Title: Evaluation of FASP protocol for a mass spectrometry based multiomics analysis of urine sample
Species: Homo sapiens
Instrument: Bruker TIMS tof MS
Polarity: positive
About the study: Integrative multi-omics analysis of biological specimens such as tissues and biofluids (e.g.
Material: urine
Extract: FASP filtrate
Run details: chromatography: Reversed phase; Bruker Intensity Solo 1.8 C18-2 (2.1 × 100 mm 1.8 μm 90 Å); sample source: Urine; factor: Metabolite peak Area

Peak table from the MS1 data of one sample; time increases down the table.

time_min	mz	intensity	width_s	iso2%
0.86	378.835	5.2e3	4	-
0.86	362.859	5.2e3	3	-
0.86	446.820	4.1e3	4	-
0.86	384.851	4.0e3	3	-
0.86	452.837	3.6e3	3	-
0.86	158.962	3.4e3	6	-
0.86	514.807	3.3e3	3	-
0.86	536.799	3.2e3	3	-
0.86	430.845	2.9e3	3	-
0.86	604.784	2.8e3	3	-
0.86	582.793	2.8e3	3	-
0.86	348.814	2.8e3	4	-
0.86	310.848	2.5e3	2	-
0.86	598.768	2.4e3	3	-
0.86	462.794	2.3e3	3	-
0.86	666.753	2.2e3	2	-
0.86	644.762	1.9e3	2	-
0.86	712.748	1.9e3	2	-
0.86	530.781	1.8e3	3	-
0.86	566.818	1.8e3	3	-
0.86	786.752	1.7e3	2	-
0.86	718.764	1.7e3	3	-
0.87	316.866	7.9e3	3	-
0.87	332.839	6.8e3	3	-
0.87	40.961	5.7e3	14	-
0.87	294.874	4.2e3	2	-
0.87	300.891	4.1e3	3	-
0.87	400.825	3.6e3	3	-
0.87	468.811	3.2e3	3	-
0.87	394.809	3.1e3	4	-
0.87	520.824	2.8e3	3	-
0.87	368.877	2.3e3	2	-
0.87	552.772	1.9e3	3	-
0.87	484.786	1.7e3	3	-
0.88	164.919	4.7e3	11	-
0.88	60.080	3.3e3	8	-
0.88	130.085	2.3e3	4	-
0.88	416.801	1.8e3	3	-
0.89	266.839	7.2e3	3	-
0.89	250.865	7.1e3	3	-
0.89	196.867	6.8e3	14	-
0.89	227.113	4.7e3	3	-
0.89	278.889	3.5e3	5	-
0.89	84.080	3.4e3	5	-
0.89	205.153	3.2e3	5	-
0.89	152.067	2.7e3	3	-
0.89	243.108	2.5e3	6	-
0.89	374.820	1.9e3	3	-
0.90	211.139	6.4e3	3	-
0.90	234.891	4.8e3	5	-
0.90	216.920	4.3e3	8	-
0.90	310.838	4.1e3	2	-
0.90	306.837	3.8e3	5	-
0.90	279.126	3.0e3	2	-
0.90	324.808	2.0e3	5	-
0.91	116.889	4.5e3	11	-
0.91	218.917	1.7e3	6	-
0.92	82.944	3.3e3	13	-
0.92	322.812	3.0e3	5	-
0.92	212.840	4.6e3	14	-
0.92	338.795	2.1e3	10	-
0.92	308.834	1.9e3	5	-
0.93	296.810	3.5e3	9	-
0.93	372.740	1.7e3	13	-
0.94	180.893	6.7e3	11	-
0.94	238.850	5.1e3	10	-
0.94	98.918	4.6e3	11	-
0.94	240.837	3.1e3	12	-
0.94	298.806	2.6e3	7	-
0.94	58.953	2.6e3	8	-
0.95	254.823	4.8e3	8	-
0.95	222.866	3.9e3	11	-
0.95	256.811	3.7e3	6	-
0.95	312.784	3.3e3	11	-
0.95	224.863	3.1e3	11	-
0.95	222.876	2.4e3	6	-
0.97	238.840	4.4e3	6	-
0.97	370.743	1.7e3	9	-
0.98	314.780	2.7e3	10	-
0.99	274.789	1.9e3	10	-
0.99	214.835	1.9e3	14	-
1.00	330.753	2.2e3	11	-
1.00	198.862	2.1e3	14	-
1.00	328.756	1.9e3	12	-
1.00	404.682	1.7e3	10	-
1.01	286.768	3.9e3	9	-
1.01	304.739	3.4e3	10	-
1.01	272.792	3.3e3	10	-
1.01	306.736	2.5e3	10	-
1.02	288.765	4.9e3	10	-
1.02	98.994	2.3e3	6	-
1.02	246.781	2.3e3	9	-
1.02	244.784	1.8e3	10	-
1.03	270.796	3.2e3	11	-
1.03	290.763	2.1e3	10	-
1.04	83.021	4.8e3	7	-
1.04	216.012	4.1e3	11	-
1.04	420.655	1.9e3	8	-
1.04	65.982	1.9e3	5	-
1.04	143.040	1.9e3	7	-
